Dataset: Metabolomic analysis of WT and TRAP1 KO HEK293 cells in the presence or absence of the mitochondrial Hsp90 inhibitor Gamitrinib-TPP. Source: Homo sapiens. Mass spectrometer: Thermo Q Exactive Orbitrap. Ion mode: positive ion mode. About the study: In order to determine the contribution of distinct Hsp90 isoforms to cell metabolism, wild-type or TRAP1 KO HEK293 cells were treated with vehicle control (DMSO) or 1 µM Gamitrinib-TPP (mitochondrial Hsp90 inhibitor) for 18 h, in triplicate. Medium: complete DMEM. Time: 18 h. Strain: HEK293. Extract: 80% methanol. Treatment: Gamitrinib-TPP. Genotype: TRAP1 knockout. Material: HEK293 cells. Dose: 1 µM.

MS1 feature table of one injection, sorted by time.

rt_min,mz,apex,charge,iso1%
21.30,281.050,2.3e5,-,-
21.30,130.097,2.2e5,-,-
21.30,191.142,2.1e5,-,-
21.30,124.051,2.0e5,-,-
21.30,250.191,1.9e5,-,-
21.30,248.059,1.6e5,-,-
21.30,236.176,1.4e5,-,-
21.30,113.133,1.3e5,-,-
21.30,300.061,1.3e5,-,-
21.30,166.123,1.2e5,-,-
21.30,126.087,1.2e5,-,-
21.30,148.087,1.0e5,-,-
21.30,149.023,1.0e5,-,-
21.30,215.158,8.6e4,-,-
21.30,301.058,8.1e4,-,-
21.30,207.032,6.3e4,-,-
21.30,153.151,5.9e4,-,-
21.30,165.122,5.5e4,-,-
21.30,117.090,5.1e4,-,-
21.30,267.194,4.4e4,-,-
21.30,241.228,2.1e4,-,-
21.32,91.073,8.5e4,-,-
21.32,199.169,8.0e4,-,-
21.32,116.115,7.5e4,-,-
21.32,109.062,2.4e4,-,-
21.34,149.045,4.3e4,-,-
21.34,183.102,2.6e4,-,-
21.37,103.058,2.4e5,-,-
21.37,124.079,2.1e5,-,-
21.37,136.061,2.1e5,-,-
21.37,72.081,2.0e5,-,-
21.37,112.076,2.0e5,-,-
21.37,86.096,1.9e5,-,-
21.37,174.076,1.9e5,-,-
21.37,217.082,1.8e5,-,-
21.37,72.044,1.8e5,-,-
21.37,155.118,1.7e5,-,-
21.37,109.076,1.7e5,-,-
21.37,140.032,1.5e5,-,-
21.37,146.045,1.5e5,-,-
21.37,172.072,1.4e5,-,-
21.37,199.071,1.0e5,-,-
21.37,124.067,8.4e4,-,-
21.37,157.108,7.9e4,-,-
21.37,214.082,7.0e4,-,-
21.39,128.107,2.3e5,-,-
21.39,97.101,2.0e5,-,-
21.39,97.040,1.5e5,-,-
21.39,130.123,1.4e5,-,-
21.39,124.076,1.3e5,-,-
21.39,171.149,1.3e5,-,-
21.39,151.112,1.2e5,-,-
21.39,218.139,1.2e5,-,-
21.39,169.122,1.1e5,-,-
21.39,198.136,9.9e4,-,-
21.39,78.046,9.5e4,-,-
21.39,135.066,8.5e4,-,-
21.39,136.051,8.2e4,-,-
21.39,108.081,7.3e4,-,-
21.39,169.134,6.1e4,-,-
21.39,180.159,4.9e4,-,-
21.39,112.125,4.3e4,-,-
21.39,185.117,4.3e4,-,-
21.39,208.144,2.2e4,-,-
21.41,113.096,2.4e5,-,-
21.41,130.131,2.3e5,-,-
21.41,153.127,2.1e5,-,-
21.41,165.077,2.0e5,-,-
21.41,149.094,2.0e5,-,-
21.41,142.123,1.8e5,-,-
21.41,141.091,1.7e5,-,-
21.41,135.117,1.7e5,-,-
21.41,136.125,1.6e5,-,-
21.41,120.056,1.5e5,-,-
21.41,179.142,1.5e5,-,-
21.41,162.086,1.5e5,-,-
21.41,108.056,1.4e5,-,-
21.41,154.159,1.2e5,-,-
21.41,113.060,1.1e5,-,-
21.41,109.101,1.1e5,-,-
21.41,211.132,9.8e4,-,-
21.41,95.085,9.7e4,-,-
21.41,112.039,9.6e4,-,-
21.41,113.115,9.4e4,-,-
21.41,162.090,9.2e4,-,-
21.41,169.072,9.2e4,-,-
21.41,117.091,9.0e4,-,-
21.41,170.154,7.8e4,-,-
21.41,89.060,7.2e4,-,-
21.41,109.063,7.1e4,-,-
21.41,175.098,6.8e4,-,-
21.41,74.046,6.5e4,-,-
21.41,128.143,6.2e4,-,-
21.41,150.066,5.4e4,-,-
21.41,185.165,5.2e4,-,-
21.41,177.113,5.1e4,-,-
21.41,150.090,4.7e4,-,-
21.41,73.040,4.3e4,-,-
21.43,174.087,2.5e5,-,-
21.43,202.118,2.0e5,-,-
